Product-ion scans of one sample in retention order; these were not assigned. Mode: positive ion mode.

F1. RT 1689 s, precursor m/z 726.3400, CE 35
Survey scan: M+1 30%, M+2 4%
MAJOR [above 25% of base peak]: 244.1632 / 271.0471 / 371.3615 / 532.3065 / 550.0945 / 564.9463 / 583.1987 / 597.2988 / 708.3990.

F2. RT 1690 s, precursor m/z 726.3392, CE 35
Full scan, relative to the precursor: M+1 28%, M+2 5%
MAJOR [above 25% of base peak]: 208.1061 / 371.2715 / 428.4984 / 467.5468 / 548.1838 / 548.9825 / 563.1274 / 594.0941 / 682.1016 / 708.1954.

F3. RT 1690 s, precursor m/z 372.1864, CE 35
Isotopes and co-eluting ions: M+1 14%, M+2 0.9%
MODERATE [5-25%]: 193.0675 / 222.8920 / 259.7538 / 270.2905 / 337.0148 / 364.3227. MAJOR [above 25% of base peak]: 295.1423 / 296.0313.

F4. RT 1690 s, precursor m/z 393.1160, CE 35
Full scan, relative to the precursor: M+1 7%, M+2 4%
MINOR [below 5%]: 239.0237 / 279.0425. MODERATE [5-25%]: 149.0239 / 261.0980 / 270.1447. MAJOR [above 25% of base peak]: 269.0589.

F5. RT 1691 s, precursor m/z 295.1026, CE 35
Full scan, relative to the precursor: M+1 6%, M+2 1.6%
MODERATE [5-25%]: 174.9480 / 205.0277 / 249.0886. MAJOR [above 25% of base peak]: 96.9120 / 114.9263 / 132.9330 / 144.9952 / 240.9812 / 259.0038 / 277.0061.

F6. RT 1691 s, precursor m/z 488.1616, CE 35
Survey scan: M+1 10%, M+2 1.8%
MODERATE [5-25%]: 248.9551 / 260.7857 / 302.9208 / 320.8750 / 406.4437. MAJOR [above 25% of base peak]: 230.9906 / 276.9778 / 389.0622 / 407.0489 / 424.8408.

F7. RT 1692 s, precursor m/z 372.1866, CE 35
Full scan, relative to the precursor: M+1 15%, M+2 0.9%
MODERATE [5-25%]: 223.8362 / 259.8386 / 270.1758 / 283.1434 / 286.9967 / 364.3180. MAJOR [above 25% of base peak]: 295.0630 / 295.9935 / 354.8605 / 355.9804.

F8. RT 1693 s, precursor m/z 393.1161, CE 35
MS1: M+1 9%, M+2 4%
MINOR [below 5%]: 239.0530. MODERATE [5-25%]: 148.9046 / 261.0946 / 270.0436. MAJOR [above 25% of base peak]: 269.1040.

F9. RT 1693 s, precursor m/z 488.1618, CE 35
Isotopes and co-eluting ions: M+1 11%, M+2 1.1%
MODERATE [5-25%]: 248.8783 / 260.8710 / 303.0418 / 424.3687. MAJOR [above 25% of base peak]: 231.0138 / 276.8866 / 388.9507 / 406.9771 / 424.9862.

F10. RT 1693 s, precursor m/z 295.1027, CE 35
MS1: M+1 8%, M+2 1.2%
MODERATE [5-25%]: 126.9339 / 175.0517 / 248.9669. MAJOR [above 25% of base peak]: 96.9321 / 114.8777 / 132.9413 / 144.9569 / 241.0310 / 259.0735 / 277.0260.

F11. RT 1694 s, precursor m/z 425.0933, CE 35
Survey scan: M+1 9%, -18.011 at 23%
MODERATE [5-25%]: 166.9009 / 230.9339 / 262.0889 / 366.2860 / 406.4749. MAJOR [above 25% of base peak]: 213.2137 / 261.1849 / 378.7660 / 379.7831 / 407.1482.

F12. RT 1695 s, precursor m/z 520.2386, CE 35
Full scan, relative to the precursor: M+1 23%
MINOR [below 5%]: 298.7696. MAJOR [above 25% of base peak]: 166.0273 / 167.0318.

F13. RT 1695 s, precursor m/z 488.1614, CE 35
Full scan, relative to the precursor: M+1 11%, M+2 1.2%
MODERATE [5-25%]: 231.0640 / 302.9781 / 470.1830. MAJOR [above 25% of base peak]: 248.9018 / 276.9272 / 388.9998 / 406.3877 / 407.0871 / 424.4693 / 425.0758.

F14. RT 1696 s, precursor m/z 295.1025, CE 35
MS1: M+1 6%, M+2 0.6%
MODERATE [5-25%]: 174.9116 / 222.9588 / 249.0878. MAJOR [above 25% of base peak]: 96.9494 / 114.9085 / 132.9073 / 144.9264 / 241.0968 / 258.9915 / 277.0785.

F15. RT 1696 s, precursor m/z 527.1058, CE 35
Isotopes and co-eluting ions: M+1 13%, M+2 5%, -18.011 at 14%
MINOR [below 5%]: 374.9600. MODERATE [5-25%]: 351.1335. MAJOR [above 25% of base peak]: 409.1749.

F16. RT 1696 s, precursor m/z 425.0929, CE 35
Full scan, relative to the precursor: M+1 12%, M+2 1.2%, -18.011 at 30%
MODERATE [5-25%]: 263.1635 / 277.1219 / 361.2210 / 380.3527. MAJOR [above 25% of base peak]: 213.1410 / 261.1457 / 262.1212 / 378.9046 / 379.7428 / 407.0949.

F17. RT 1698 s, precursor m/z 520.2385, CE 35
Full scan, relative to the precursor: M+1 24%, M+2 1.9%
MINOR [below 5%]: 512.1589. MODERATE [5-25%]: 298.2327. MAJOR [above 25% of base peak]: 166.0996 / 167.1033.

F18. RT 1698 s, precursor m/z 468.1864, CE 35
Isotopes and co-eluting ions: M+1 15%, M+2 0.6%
MINOR [below 5%]: 451.4271. MODERATE [5-25%]: 450.4595. MAJOR [above 25% of base peak]: 166.0847.

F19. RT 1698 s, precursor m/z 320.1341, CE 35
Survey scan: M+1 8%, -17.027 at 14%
MODERATE [5-25%]: 108.8694 / 179.9833 / 302.3496. MAJOR [above 25% of base peak]: 140.9570 / 267.0883 / 303.0004.

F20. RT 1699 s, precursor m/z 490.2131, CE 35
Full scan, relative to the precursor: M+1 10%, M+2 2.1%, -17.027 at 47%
MODERATE [5-25%]: 181.0762 / 293.0950 / 310.2726 / 361.2308 / 452.0032. MAJOR [above 25% of base peak]: 321.0451 / 338.9041 / 343.0663 / 472.3050 / 472.9591.

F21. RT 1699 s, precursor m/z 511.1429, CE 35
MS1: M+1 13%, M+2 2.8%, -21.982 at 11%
MODERATE [5-25%]: 393.2280. MAJOR [above 25% of base peak]: 335.1240.

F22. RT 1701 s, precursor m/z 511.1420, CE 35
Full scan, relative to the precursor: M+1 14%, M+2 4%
MINOR [below 5%]: 393.2325. MAJOR [above 25% of base peak]: 335.2014.

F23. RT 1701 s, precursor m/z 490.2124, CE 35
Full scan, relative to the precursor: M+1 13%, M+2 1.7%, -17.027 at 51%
MODERATE [5-25%]: 162.9420 / 293.2419 / 306.3309 / 308.1922 / 356.9321 / 360.7147. MAJOR [above 25% of base peak]: 296.7454 / 320.7869 / 338.9781 / 343.1446.

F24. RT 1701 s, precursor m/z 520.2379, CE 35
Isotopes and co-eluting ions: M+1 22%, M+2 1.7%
MINOR [below 5%]: 485.1494. MODERATE [5-25%]: 374.2961 / 403.2658 / 425.2578 / 431.0456 / 475.2645 / 503.2631 / 506.8625. MAJOR [above 25% of base peak]: 166.0112 / 167.1035.

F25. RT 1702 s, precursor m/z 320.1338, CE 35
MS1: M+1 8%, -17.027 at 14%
MINOR [below 5%]: 180.0429. MODERATE [5-25%]: 108.9375 / 302.2781. MAJOR [above 25% of base peak]: 140.9130 / 266.9995 / 303.0639.

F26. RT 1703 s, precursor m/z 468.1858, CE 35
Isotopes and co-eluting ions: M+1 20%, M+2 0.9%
MAJOR [above 25% of base peak]: 165.9569.

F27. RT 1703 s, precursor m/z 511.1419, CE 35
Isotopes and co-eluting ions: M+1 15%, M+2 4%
MAJOR [above 25% of base peak]: 335.2245.

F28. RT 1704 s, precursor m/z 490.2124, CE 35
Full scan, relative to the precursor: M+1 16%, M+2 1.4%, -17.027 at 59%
MODERATE [5-25%]: 296.8204 / 320.9099 / 343.2161 / 471.3786 / 471.9909. MAJOR [above 25% of base peak]: 338.8977 / 472.7550.

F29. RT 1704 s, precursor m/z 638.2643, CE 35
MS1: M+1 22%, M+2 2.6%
MODERATE [5-25%]: 296.7267 / 453.9694 / 456.1060 / 472.7308 / 484.6729 / 505.1987 / 620.2115. MAJOR [above 25% of base peak]: 320.9636 / 339.0349 / 461.9553.

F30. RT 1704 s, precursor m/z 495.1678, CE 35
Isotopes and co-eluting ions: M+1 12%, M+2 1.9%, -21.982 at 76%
MAJOR [above 25% of base peak]: 319.1775.

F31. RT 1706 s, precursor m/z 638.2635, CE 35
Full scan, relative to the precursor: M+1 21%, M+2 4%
MODERATE [5-25%]: 273.9337 / 338.1296 / 375.1806 / 509.3588 / 549.3202 / 567.0747. MAJOR [above 25% of base peak]: 310.9292 / 320.9926 / 338.9746 / 472.8020.

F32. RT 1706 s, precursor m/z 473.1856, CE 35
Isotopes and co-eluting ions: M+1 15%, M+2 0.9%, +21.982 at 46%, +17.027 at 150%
MODERATE [5-25%]: 182.1453 / 293.0851 / 311.1741 / 325.3522 / 326.1943 / 355.1734 / 397.1270 / 429.2356 / 455.2341. MAJOR [above 25% of base peak]: 398.2350.

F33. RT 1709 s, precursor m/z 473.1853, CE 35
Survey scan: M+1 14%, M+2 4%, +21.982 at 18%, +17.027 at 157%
MODERATE [5-25%]: 292.2319 / 355.2353 / 429.2439 / 437.1461. MAJOR [above 25% of base peak]: 293.0869 / 311.2552 / 326.1823 / 397.3385 / 398.2563 / 455.2396.

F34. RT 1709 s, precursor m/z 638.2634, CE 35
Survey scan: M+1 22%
MAJOR [above 25% of base peak]: 285.3170 / 320.2866 / 320.9778 / 339.0082 / 472.9283 / 475.9805 / 545.5995 / 551.8248 / 610.2871 / 620.1795.

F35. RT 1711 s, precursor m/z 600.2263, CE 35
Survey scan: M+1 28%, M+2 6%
MODERATE [5-25%]: 500.8720 / 545.4386 / 570.1221. MAJOR [above 25% of base peak]: 305.1528 / 438.1716 / 482.1398 / 510.0029 / 514.9902 / 581.9507.

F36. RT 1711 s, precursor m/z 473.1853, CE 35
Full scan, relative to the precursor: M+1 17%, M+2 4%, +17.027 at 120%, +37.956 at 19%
MODERATE [5-25%]: 182.0577 / 293.0554 / 344.0123 / 355.2221 / 397.1288 / 437.2378 / 455.2448. MAJOR [above 25% of base peak]: 311.2687 / 326.2574 / 398.2482.

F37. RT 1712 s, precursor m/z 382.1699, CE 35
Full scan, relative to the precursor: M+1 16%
MAJOR [above 25% of base peak]: 220.0773.

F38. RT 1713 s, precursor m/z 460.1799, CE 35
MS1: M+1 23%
MINOR [below 5%]: 451.3160. MODERATE [5-25%]: 313.2806 / 330.8170 / 442.4079. MAJOR [above 25% of base peak]: 166.0632.

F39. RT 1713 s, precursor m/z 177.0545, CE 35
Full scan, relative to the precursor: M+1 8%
MAJOR [above 25% of base peak]: 144.9460.

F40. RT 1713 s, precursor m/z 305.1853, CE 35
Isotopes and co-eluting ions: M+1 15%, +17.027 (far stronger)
MAJOR [above 25% of base peak]: 234.0901.

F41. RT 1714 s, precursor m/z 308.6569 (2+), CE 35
MINOR [below 5%]: 178.8679 / 269.5635. MODERATE [5-25%]: 134.0213 / 237.1761 / 249.1456 / 276.8937 / 290.2363 / 291.0739. MAJOR [above 25% of base peak]: 322.2722.

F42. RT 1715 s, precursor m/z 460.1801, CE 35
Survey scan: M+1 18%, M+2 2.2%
MAJOR [above 25% of base peak]: 166.0425.

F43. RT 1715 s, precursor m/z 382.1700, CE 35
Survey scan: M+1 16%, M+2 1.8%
MAJOR [above 25% of base peak]: 220.0655.

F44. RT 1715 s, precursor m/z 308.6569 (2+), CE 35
MINOR [below 5%]: 179.0596. MODERATE [5-25%]: 248.9741 / 265.0176 / 267.5990 / 290.1295 / 299.6887. MAJOR [above 25% of base peak]: 134.0262 / 276.9585 / 291.1791 / 322.2748.

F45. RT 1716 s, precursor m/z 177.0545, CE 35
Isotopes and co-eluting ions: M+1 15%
MAJOR [above 25% of base peak]: 144.9256.

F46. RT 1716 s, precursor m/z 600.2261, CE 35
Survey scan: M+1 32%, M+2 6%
MAJOR [above 25% of base peak]: 265.2472 / 298.0766 / 328.1221 / 428.1015 / 436.3602 / 467.8956 / 582.2989.

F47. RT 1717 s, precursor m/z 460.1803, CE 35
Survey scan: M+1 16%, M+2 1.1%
MAJOR [above 25% of base peak]: 166.0373.

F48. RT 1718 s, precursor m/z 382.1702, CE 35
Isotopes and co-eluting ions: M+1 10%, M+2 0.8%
MAJOR [above 25% of base peak]: 220.0730.

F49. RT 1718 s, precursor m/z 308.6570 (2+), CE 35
MODERATE [5-25%]: 146.0353 / 167.0258 / 180.0836 / 237.1945 / 248.9515 / 277.0726 / 290.1634. MAJOR [above 25% of base peak]: 134.0105 / 291.2110 / 322.3258.

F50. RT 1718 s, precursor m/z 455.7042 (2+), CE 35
MODERATE [5-25%]: 200.8040 / 244.0971 / 283.0426 / 305.2155 / 341.3745. MAJOR [above 25% of base peak]: 293.2029 / 410.8520 / 419.1041 / 420.1534 / 437.1330.

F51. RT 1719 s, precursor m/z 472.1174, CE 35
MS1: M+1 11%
MODERATE [5-25%]: 222.0777 / 292.0615 / 436.1526 / 454.2472. MAJOR [above 25% of base peak]: 325.2074 / 397.1246.

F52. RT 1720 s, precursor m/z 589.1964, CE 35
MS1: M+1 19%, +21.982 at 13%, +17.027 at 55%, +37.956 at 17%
MAJOR [above 25% of base peak]: 273.0068 / 344.1898 / 360.3782 / 372.6876 / 418.9460 / 426.0505 / 442.3455 / 504.3762 / 525.4863 / 571.2890.

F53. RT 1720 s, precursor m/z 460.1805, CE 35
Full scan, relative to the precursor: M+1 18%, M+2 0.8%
MODERATE [5-25%]: 438.0691 / 443.2593. MAJOR [above 25% of base peak]: 166.0487 / 167.0113 / 314.1448.

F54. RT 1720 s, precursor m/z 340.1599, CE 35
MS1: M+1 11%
MODERATE [5-25%]: 187.2203 / 248.0349 / 263.3066 / 267.1225 / 271.1263 / 316.3576 / 321.1762. MAJOR [above 25% of base peak]: 294.2766 / 312.0792 / 322.2039.

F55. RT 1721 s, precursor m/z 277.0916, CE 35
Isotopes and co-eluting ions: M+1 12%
MINOR [below 5%]: 232.9079 / 249.2567. MODERATE [5-25%]: 126.9606 / 176.8559 / 260.1097. MAJOR [above 25% of base peak]: 230.9422 / 235.1366 / 259.0115.

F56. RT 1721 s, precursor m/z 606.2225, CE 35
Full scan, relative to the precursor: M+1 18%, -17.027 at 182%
MODERATE [5-25%]: 250.1806 / 339.2015 / 345.2762 / 380.9386 / 425.3880 / 458.5093 / 544.3904. MAJOR [above 25% of base peak]: 410.8052 / 473.9825 / 588.2834.

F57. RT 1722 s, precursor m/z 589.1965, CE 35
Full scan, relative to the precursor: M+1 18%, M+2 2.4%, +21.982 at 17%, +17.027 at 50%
MAJOR [above 25% of base peak]: 335.4160 / 387.1107 / 441.4047 / 460.2668 / 524.8815 / 535.4703 / 547.0076 / 570.1262 / 571.1738 / 571.9687.

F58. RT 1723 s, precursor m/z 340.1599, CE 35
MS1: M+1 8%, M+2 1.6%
MODERATE [5-25%]: 189.1833 / 192.9096 / 245.1349 / 295.9734 / 298.7738 / 319.9324. MAJOR [above 25% of base peak]: 304.2172 / 307.2296 / 321.2784 / 322.1581.

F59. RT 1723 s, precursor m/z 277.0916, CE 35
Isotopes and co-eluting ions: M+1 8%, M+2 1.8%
MINOR [below 5%]: 177.0786. MODERATE [5-25%]: 126.9646. MAJOR [above 25% of base peak]: 231.0116 / 235.2501 / 259.0703.

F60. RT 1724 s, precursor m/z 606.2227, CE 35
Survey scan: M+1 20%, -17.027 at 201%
MAJOR [above 25% of base peak]: 321.1871 / 444.0751 / 460.2996 / 472.1537 / 474.3855 / 519.7548 / 526.1508 / 570.6278 / 576.0148 / 588.2316.

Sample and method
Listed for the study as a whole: Petroselinum crispum, blank sample
Mass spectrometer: LTQ-FT (Thermo Fisher Scientific)
Sample: tissue: root; organism: Petroselinum crispum; cultivar: Paramount
Project: LC-MS analysis of parsley
